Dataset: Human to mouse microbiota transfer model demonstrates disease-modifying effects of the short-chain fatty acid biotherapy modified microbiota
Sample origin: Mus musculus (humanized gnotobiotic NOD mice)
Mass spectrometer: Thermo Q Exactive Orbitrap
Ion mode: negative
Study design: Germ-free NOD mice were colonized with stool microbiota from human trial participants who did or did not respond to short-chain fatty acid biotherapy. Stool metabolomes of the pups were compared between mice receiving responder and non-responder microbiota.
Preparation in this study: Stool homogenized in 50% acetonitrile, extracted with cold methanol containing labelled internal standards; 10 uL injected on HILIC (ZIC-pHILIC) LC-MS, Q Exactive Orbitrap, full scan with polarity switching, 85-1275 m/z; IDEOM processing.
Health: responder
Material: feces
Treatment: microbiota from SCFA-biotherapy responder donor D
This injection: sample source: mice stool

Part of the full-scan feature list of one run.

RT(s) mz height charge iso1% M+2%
928 125.0064 5.7e5 - - -
928 406.0738 4.4e5 - - -
928 203.0563 4.3e5 - - -
928 356.0986 3.6e5 - - -
928 430.1556 3.1e5 - - -
928 274.1517 2.7e5 - - -
928 182.0458 2.6e5 - - -
929 274.1045 1.7e6 1 15 -
929 163.9998 1.0e6 - - -
929 166.0144 4.8e5 - - -
929 249.0075 3.4e5 - - -
929 974.1889 2.7e5 - - -
930 466.1231 1.0e6 1 18 -
930 274.0563 6.1e5 - - -
930 124.0169 6.0e5 - - -
930 179.9737 4.5e5 - - -
930 124.0192 4.5e5 - - -
930 286.9777 4.3e5 - - -
930 124.0251 4.1e5 - - -
930 242.1146 3.6e5 - - -
930 206.9969 2.7e5 - - -
931 300.0839 2.6e6 1 10 -
931 258.0382 8.8e5 - - -
931 123.9979 7.3e5 - - -
931 124.0228 5.8e5 - - -
931 126.0110 5.2e5 - - -
932 576.3432 7.3e5 1 45 -
932 197.9755 3.8e5 - - -
932 173.0931 3.2e5 - - -
932 802.5098 2.8e5 - - -
933 223.9635 7.6e5 - - -
933 337.0933 4.6e5 - - -
933 374.1566 3.4e5 - - -
933 208.0285 3.0e5 - - -
934 270.1208 1.1e6 1 15 -
934 233.0777 1.1e6 1 11 -
934 252.0545 7.6e5 - - -
934 235.0466 5.9e5 - - -
934 203.1037 4.5e5 - - -
934 402.1035 3.2e5 - - -
934 189.0517 3.0e5 - - -
934 343.1624 3.0e5 - - -
934 165.0556 2.8e5 - - -
934 117.0124 1.2e6 - - -
934 117.0078 7.9e5 - - -
934 210.0078 2.6e5 - - -
934 327.0326 2.6e5 - - -
935 419.1305 2.5e6 1 21 -
935 343.9946 1.1e6 - - -
935 246.1457 5.6e5 - - -
935 171.0410 4.7e5 - - -
936 117.0279 1.3e6 - - -
936 281.1254 1.3e6 - - -
936 393.1030 5.3e5 - - -
936 563.2093 3.0e5 - - -
936 203.9948 2.8e5 - - -
937 90.9713 1.5e6 - - -
937 117.0052 1.4e6 - - -
937 99.0086 1.3e6 - - -
937 334.1256 7.7e5 1 19 -
938 117.0307 8.4e5 - - -
938 257.1257 5.6e5 - - -
938 273.1449 5.4e5 - - -
938 303.1199 3.6e5 - - -
939 433.1776 9.4e5 - - -
939 148.0614 6.6e5 - - -
939 221.0667 4.7e5 - - -
939 328.1875 4.2e5 - - -
939 943.1759 3.8e5 - - -
939 219.9685 2.8e5 - - -
940 203.0672 2.6e6 1 7 -
940 154.9752 1.1e6 - - -
940 129.0192 8.3e5 - - -
940 317.1467 6.7e5 1 19 -
940 335.1460 5.1e5 - - -
940 450.1993 3.8e5 - - -
940 172.9768 3.2e5 - - -
940 374.1315 3.1e5 - - -
940 313.7215 3.1e5 3 81 -
940 264.0512 3.0e5 - - -
941 99.0087 1.5e6 - - -
941 139.0012 7.3e5 - - -
941 471.5866 4.0e5 - - -
942 117.0105 1.5e6 - - -
942 207.0159 5.3e5 - - -
942 403.0549 2.7e5 - - -
943 260.1251 1.6e6 1 11 -
943 212.0282 6.9e5 - - -
944 294.0832 1.9e6 - - -
944 167.0348 8.2e5 - - -
944 275.0671 4.1e5 - - -
944 291.1201 2.6e5 - - -
945 495.1699 1.7e6 1 25 -
945 260.0887 9.7e5 - - -
945 471.0854 7.1e5 - - -
945 251.0561 6.9e5 - - -
945 333.1054 4.7e5 - - -
945 358.1618 2.2e6 1 21 -
945 271.0459 9.8e5 1 19 -
945 162.0771 9.5e5 - - -
945 322.1144 5.6e5 - - -
945 343.0900 4.1e5 - - -
945 434.1703 3.7e5 - - -
945 210.0519 3.3e5 - - -
945 443.1778 2.8e5 - - -
946 132.0665 1.8e6 1 8 -
946 405.1146 8.9e5 1 20 -
946 154.0511 6.8e5 - - -
946 241.0930 4.5e5 - - -
946 198.0407 3.6e5 - - -
946 89.0243 3.2e5 - - -
947 104.0352 2.7e6 - - -
947 90.9713 1.4e6 - - -
947 117.0360 6.3e5 - - -
947 460.2039 2.9e5 - - -
948 365.0986 2.7e5 - - -
949 305.0879 8.6e5 1 20 -
950 246.0730 8.8e5 - - -
950 296.0886 8.4e5 - - -
950 196.0702 7.6e5 - - -
950 369.1663 4.2e5 - - -
950 345.1777 3.7e5 - - -
950 232.0460 3.2e5 - - -
950 181.0507 3.0e5 - - -
951 286.0672 1.3e6 - - -
951 212.0443 1.2e6 - - -
951 210.9918 7.3e5 - - -
951 230.0669 4.5e5 - - -
951 163.0400 4.2e5 - - -
951 322.0777 3.0e5 - - -
951 349.1842 2.9e5 - - -
951 607.2701 2.6e5 - - -
952 321.1305 5.0e5 - - -
952 134.0471 3.6e5 - - -
952 516.2043 2.7e5 - - -
953 274.0448 3.5e5 - - -
955 537.2167 1.0e6 1 26 16
955 639.1088 8.8e5 - - -
955 301.1038 7.9e5 1 18 -
955 276.0842 7.8e5 1 11 -
955 228.0627 3.3e5 - - -
956 95.9856 1.3e6 - - -
956 273.1573 4.0e5 - - -
956 395.0598 3.7e5 - - -
956 159.9928 2.9e5 - - -
957 244.1415 7.4e5 - - -
957 218.0129 4.2e5 - - -
957 446.1516 3.9e5 1 30 -
957 108.0424 3.4e5 - - -
957 160.0252 3.8e5 - - -
958 378.1882 3.6e5 - - -
959 274.1518 3.0e5 - - -
960 301.1513 4.8e5 1 22 -
960 282.0649 4.3e5 - - -
961 181.0142 5.7e5 - - -
961 313.1402 5.6e5 1 26 -
961 293.1357 2.7e5 - - -
964 265.0566 5.5e5 - - -
964 239.0345 4.1e5 - - -
964 271.1041 2.9e5 - - -
966 379.0641 4.3e5 1 17 -
966 226.0469 3.0e5 - - -
967 246.1459 9.3e5 1 11 -
967 116.0174 2.7e5 - - -
968 291.0722 1.1e6 - - -
968 349.1616 8.0e5 - - -
968 305.0811 6.8e5 - - -
968 281.1256 6.2e5 1 12 -
968 273.0616 4.4e5 - - -
968 219.0620 4.1e5 - - -
968 167.9794 3.5e5 - - -
968 316.0778 2.8e5 - - -
968 231.1349 2.7e5 - - -
969 232.0286 1.2e6 1 14 -
969 293.0451 3.4e5 - - -
969 289.1386 3.0e5 - - -
969 336.1676 2.8e5 - - -
970 321.0873 6.8e5 - - -
973 327.1410 5.4e5 1 23 -
974 132.0666 8.5e5 1 8 -
974 333.1496 3.7e5 - - -
974 255.0508 3.5e5 - - -
974 333.0592 3.4e5 - - -
975 95.9857 2.2e6 - - -
975 401.0691 4.2e5 - - -
976 167.9971 1.4e6 - - -
976 218.0669 5.1e5 - - -
976 581.1315 2.7e5 - - -
977 239.0567 6.7e5 - - -
977 112.0403 5.0e5 - - -
977 259.1413 4.2e5 - - -
977 238.9690 3.5e5 - - -
978 86.0246 2.6e5 - - -
979 332.1462 2.5e6 - - -
979 151.9843 1.2e6 - - -
979 343.0893 6.3e5 1 22 -
979 501.0223 4.6e5 - - -
980 516.9958 2.0e6 1 19 28
980 479.0402 1.4e6 1 17 18
980 332.9387 1.2e6 - - -
